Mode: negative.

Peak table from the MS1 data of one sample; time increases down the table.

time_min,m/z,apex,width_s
18.05,469.775,5.4e1,16
18.05,568.709,3.1e1,7
18.05,451.780,2.1e1,5
18.05,326.831,1.8e1,4
18.05,628.624,1.4e1,4
18.05,541.718,4.1e1,4
18.05,129.881,2.1e1,4
18.05,755.542,1.7e1,4
18.05,375.790,1.5e1,6
18.05,773.592,9.6e0,3
18.06,538.715,1.7e1,4
18.06,505.711,1.0e1,3
18.07,117.934,2.4e1,6
18.07,305.858,1.8e1,4
18.07,677.595,1.5e1,7
18.07,436.719,1.4e1,4
18.07,146.893,1.3e1,3
18.08,523.698,1.7e1,6
18.08,162.936,1.4e1,3
18.08,145.876,7.7e0,6
18.09,541.712,3.6e1,6
18.09,447.724,9.6e0,3
18.09,816.551,8.1e0,4
18.10,601.708,1.5e1,6
18.10,858.490,6.1e0,4
18.11,496.722,2.5e1,5
18.11,414.737,1.2e1,5
18.11,252.831,1.9e1,2
18.11,134.866,1.5e1,6
18.11,190.874,1.4e1,6
18.11,274.864,1.0e1,6
18.12,671.633,2.8e1,6
18.12,605.674,2.2e1,4
18.12,675.621,1.2e1,3
18.12,150.915,1.0e1,5
18.13,605.660,2.3e1,8
18.13,253.841,1.5e1,5
18.14,523.708,1.4e1,4
18.14,819.512,6.9e0,3
18.15,128.923,5.1e0,3
18.16,687.638,1.7e1,6
18.16,100.953,8.2e0,4
18.16,125.875,6.1e0,4
18.16,147.938,5.1e0,5
18.16,723.539,5.1e0,5
18.16,231.872,7.1e0,5
18.17,152.894,2.8e1,5
18.17,494.737,1.0e1,5
18.18,217.862,5.6e1,5
18.18,659.631,7.1e0,5
18.19,641.617,5.1e0,3
18.20,103.919,2.3e1,13
18.20,470.778,7.1e0,4
18.21,408.786,1.7e1,8
18.21,134.874,8.6e0,4
18.21,482.784,8.1e0,6
18.22,531.693,8.4e0,4
18.22,570.697,2.4e1,3
18.22,215.872,1.0e1,4
18.22,422.762,9.1e0,4
18.23,127.870,5.1e0,4
18.24,716.641,1.2e1,6
18.24,421.796,7.1e0,7
18.24,252.826,6.1e0,7
18.24,320.805,5.1e0,4
18.24,794.533,4.1e0,4
18.25,671.640,1.2e1,5
18.25,136.902,1.2e1,4
18.25,319.803,1.1e1,4
18.25,101.944,1.0e1,4
18.26,703.631,5.1e0,4
18.27,218.868,3.0e1,4
18.27,387.809,9.1e0,5
18.27,178.979,8.1e0,4
18.27,638.644,7.1e0,4
18.27,627.638,8.1e0,3
18.27,488.710,7.1e0,4
18.27,147.941,6.1e0,5
18.28,144.868,5.1e0,3
18.28,170.871,4.1e0,3
18.30,137.008,5.6e1,43
18.30,163.839,5.1e0,6
18.31,137.007,4.7e1,4
18.31,188.934,6.1e0,5
18.32,334.787,2.4e1,5
18.32,508.713,5.9e0,4
18.33,136.915,9.1e0,9
18.33,230.862,7.1e0,5
18.33,414.748,6.1e0,4
18.33,582.699,5.1e0,6
18.33,118.987,4.1e0,6
18.33,150.899,5.0e0,4
18.33,117.928,4.1e0,4
18.34,100.951,6.9e0,4
18.35,159.891,7.1e0,4
18.35,190.878,7.1e0,4
18.35,146.881,4.1e0,2
18.36,114.947,4.1e0,4
18.37,379.777,1.2e1,6
18.37,162.896,1.1e1,6
18.37,364.796,1.0e1,8
18.37,363.781,9.1e0,4
18.37,132.870,6.2e0,2
18.38,173.869,3.9e1,13
18.38,206.975,1.7e1,7
18.38,324.748,5.1e0,3
18.38,118.942,6.1e0,4
18.38,572.719,6.1e0,5
18.38,176.817,2.0e0,3
18.39,146.940,4.2e1,7
18.39,562.715,2.0e0,4
18.40,352.846,1.8e1,3
18.40,134.869,1.2e1,8
18.40,116.925,1.1e1,3
18.40,101.943,1.0e1,4
18.40,416.807,4.1e0,3
18.41,215.827,5.6e0,4
18.42,148.899,6.1e0,4
18.42,126.881,4.1e0,5
18.42,484.798,4.1e0,4
18.43,307.853,2.7e1,8
18.43,145.934,1.5e1,3
18.43,424.791,1.0e1,4
18.43,100.955,6.1e0,5
18.43,138.904,6.1e0,5
18.43,429.810,5.1e0,4
18.43,174.959,5.1e0,5
18.43,269.831,3.0e0,3
18.43,216.874,3.0e0,6
18.44,400.740,2.0e0,6
18.44,391.776,6.1e0,4
18.44,574.710,3.0e0,3
18.45,217.858,4.1e1,7
18.45,190.926,3.5e1,7
18.46,250.847,4.3e0,4
18.47,162.986,1.2e1,21
18.47,567.700,4.1e0,4
18.47,124.883,2.0e0,5
18.48,126.876,4.1e0,3
18.49,453.783,1.2e1,4
18.49,100.931,6.1e0,2
18.49,372.775,3.0e0,2
18.49,138.912,3.0e0,4
18.50,685.661,2.0e0,5
18.51,156.897,1.0e1,4
18.51,134.990,9.5e0,4
18.51,293.829,3.0e0,4
18.52,352.845,1.5e1,5
18.52,116.928,1.4e1,5
18.53,118.944,6.1e0,5
18.53,114.943,5.1e0,7
18.53,512.740,4.1e0,4
18.55,136.909,8.1e0,5
18.55,115.919,7.1e0,7
18.55,513.689,3.0e0,4
18.55,773.544,3.0e0,4
18.55,231.817,2.0e0,4
18.55,605.683,3.0e0,3
18.56,152.897,1.6e1,5
18.56,178.976,9.1e0,7
18.56,303.866,5.1e0,3
18.57,130.890,6.1e0,4
18.57,100.959,4.1e0,4
18.57,165.902,4.1e0,4
18.58,173.872,2.9e1,4
18.58,162.895,1.8e1,4
18.58,218.868,1.6e1,7
18.58,156.890,9.1e0,10
18.58,150.917,8.1e0,5
18.58,421.763,4.1e0,3
18.60,116.924,1.3e1,5
18.60,117.933,5.1e0,3
18.60,103.949,4.1e0,5
18.60,262.858,1.6e1,4
18.60,118.995,9.1e0,3
18.60,164.897,6.1e0,10
18.60,216.826,3.0e0,4
18.61,420.780,8.1e0,5
18.61,125.879,4.1e0,5
18.63,560.650,3.0e0,5
18.64,178.981,7.8e0,6
18.64,577.669,2.0e0,5
18.65,178.856,5.1e0,3
18.65,136.862,5.1e0,4
18.65,182.896,4.1e0,4
18.65,134.984,1.0e1,9
18.65,112.985,3.0e0,4
18.67,103.922,1.2e1,6
18.68,174.874,1.6e1,8
18.68,181.896,2.0e0,5
18.69,178.977,1.3e1,10
18.70,190.927,2.6e1,10
18.70,162.981,1.7e1,5
18.70,576.680,4.1e0,4
18.70,117.929,4.1e0,4
18.70,118.938,2.0e0,4
18.71,172.865,8.1e0,3
18.71,159.892,6.2e0,4
18.71,230.880,2.0e0,5
18.71,206.972,1.8e1,3
18.71,145.927,1.7e1,6
18.71,339.818,3.0e0,3
18.71,194.911,3.0e0,4
18.72,132.871,1.1e1,3
18.72,416.772,6.1e0,3
18.72,353.853,3.0e0,5
18.73,262.863,9.1e0,5
18.73,247.832,3.0e0,4
18.74,307.857,1.3e1,4
18.74,159.898,7.1e0,5
18.74,457.757,5.1e0,5
18.74,572.725,4.1e0,3
18.74,529.689,2.0e0,5
18.76,146.941,2.7e1,11
18.76,160.895,1.0e1,7
18.76,158.899,6.1e0,3
18.76,152.895,1.2e1,6
18.78,137.009,5.7e1,8
18.78,145.932,9.7e0,5
18.78,164.889,6.1e0,6
18.78,105.935,5.1e0,6
18.78,188.861,4.1e0,3
18.78,461.779,2.0e0,5
18.80,161.895,8.1e0,3
18.80,641.636,2.0e0,7
18.82,118.991,9.7e0,6
18.82,162.982,7.1e0,4
18.82,125.872,6.1e0,3
18.82,150.913,6.1e0,5
18.82,323.876,4.1e0,5
18.82,148.899,3.0e0,4
18.82,215.817,3.0e0,6
18.83,136.863,9.4e0,10
18.83,570.711,5.2e0,5
18.83,599.705,3.0e0,3
18.84,173.874,1.7e1,5
18.85,206.973,2.0e1,6
18.85,263.862,1.6e1,3
18.86,115.910,2.0e0,5
18.87,148.903,4.1e0,3
18.88,190.928,2.4e1,14
18.88,162.978,1.1e1,7
18.88,129.875,5.1e0,4
18.88,122.895,5.1e0,4
18.89,103.919,1.4e1,4
18.90,145.929,1.1e1,3
18.90,451.770,4.1e0,5
18.90,235.930,3.0e0,2
18.91,206.969,1.6e1,4
18.91,440.829,5.1e0,2
18.92,156.889,7.1e0,8
18.92,500.762,3.0e0,4
18.93,572.633,2.0e0,4
18.93,125.874,9.3e0,5
18.93,260.864,4.1e0,3
18.94,278.842,6.1e0,4
18.94,101.940,5.1e0,4
18.94,150.913,5.1e0,4
18.94,128.927,4.1e0,4
18.95,160.890,8.1e0,7
18.95,104.931,3.0e0,4
18.96,132.870,8.1e0,7
18.96,117.929,4.1e0,5
18.96,115.922,4.1e0,4
18.96,240.881,2.0e0,5
18.97,208.846,4.1e0,5
18.97,172.870,3.0e0,4
18.98,134.867,1.2e1,9
18.98,138.014,3.0e0,6
18.98,571.739,2.0e0,4
18.99,185.885,3.0e0,4
18.99,685.607,2.0e0,3
19.00,136.913,5.1e0,3
19.01,173.872,2.3e1,11
19.01,210.952,7.1e0,4
19.02,250.851,3.0e0,6
19.02,147.892,3.0e0,5
19.04,278.878,3.0e0,3
19.04,663.644,3.0e0,4
19.05,146.937,2.3e1,10
19.05,457.765,6.1e0,4
19.05,537.716,2.0e0,5
19.06,217.861,1.7e1,3
19.06,101.942,5.8e0,3
19.07,190.924,2.2e1,3
19.08,116.926,1.3e1,5
19.09,295.831,3.0e0,5
19.09,151.921,3.0e0,4
19.09,498.759,3.0e0,3
19.09,206.969,1.6e1,6
19.09,183.013,1.4e1,5
19.09,174.876,1.2e1,8
19.09,180.904,8.5e0,4
19.09,100.930,8.0e0,4
19.09,272.869,3.0e0,5
19.10,162.894,1.6e1,4
19.10,145.934,1.2e1,4
19.10,323.905,4.1e0,4
19.11,190.930,1.4e1,4
19.11,136.872,6.1e0,7
19.12,132.868,6.7e0,9
19.12,130.885,3.0e0,5
19.12,297.829,3.0e0,5
19.12,172.827,3.0e0,4
19.13,541.718,4.1e0,4
19.13,557.659,2.0e0,4
19.14,183.016,1.7e1,2
19.14,537.701,4.1e0,4
19.14,138.018,4.1e0,3
19.15,160.895,9.1e0,5
19.15,611.155,5.1e0,6
19.15,162.987,1.4e1,3
19.16,125.869,1.0e1,3
19.17,117.925,5.2e0,4
19.17,162.925,5.0e0,5
19.17,233.896,2.0e0,6
19.18,218.869,1.5e1,4
19.18,136.911,5.1e0,3
19.18,101.940,5.1e0,3
19.20,130.942,3.0e0,4
19.20,146.936,2.1e1,7
19.20,173.869,2.0e1,3
19.20,134.867,1.0e1,8
19.20,178.973,1.0e1,6
19.20,469.776,7.1e0,4
19.20,147.890,3.0e0,4
19.22,164.892,8.1e0,3
19.22,146.893,5.1e0,4
19.23,336.859,4.1e0,4
19.24,178.973,1.0e1,6
19.24,234.914,4.1e0,4
19.25,105.931,5.1e0,6
19.26,190.923,1.4e1,5
19.26,132.871,6.1e0,4
19.26,157.868,3.0e0,4
19.27,134.991,1.4e1,2
19.27,307.856,7.1e0,7
19.27,128.926,5.1e0,6
19.27,253.839,4.1e0,5
19.30,218.870,7.8e0,5
19.31,206.971,1.5e1,3
19.31,129.881,5.4e0,6
19.31,387.813,4.1e0,3
19.32,134.984,1.4e1,5
19.33,458.732,2.0e0,5
19.34,126.879,6.1e0,5
19.34,118.987,5.1e0,2
19.34,100.943,4.1e0,5
19.35,162.988,1.1e1,10
19.36,125.868,7.1e0,4
19.37,103.921,1.5e1,7
19.37,180.894,7.1e0,4
19.38,206.918,4.1e0,3
19.38,542.702,2.0e0,3
19.39,190.927,1.6e1,3
19.39,235.917,4.1e0,7
19.39,135.902,4.1e0,3
19.41,574.710,2.0e0,4
19.44,420.798,4.1e0,7
19.45,160.851,3.0e0,4
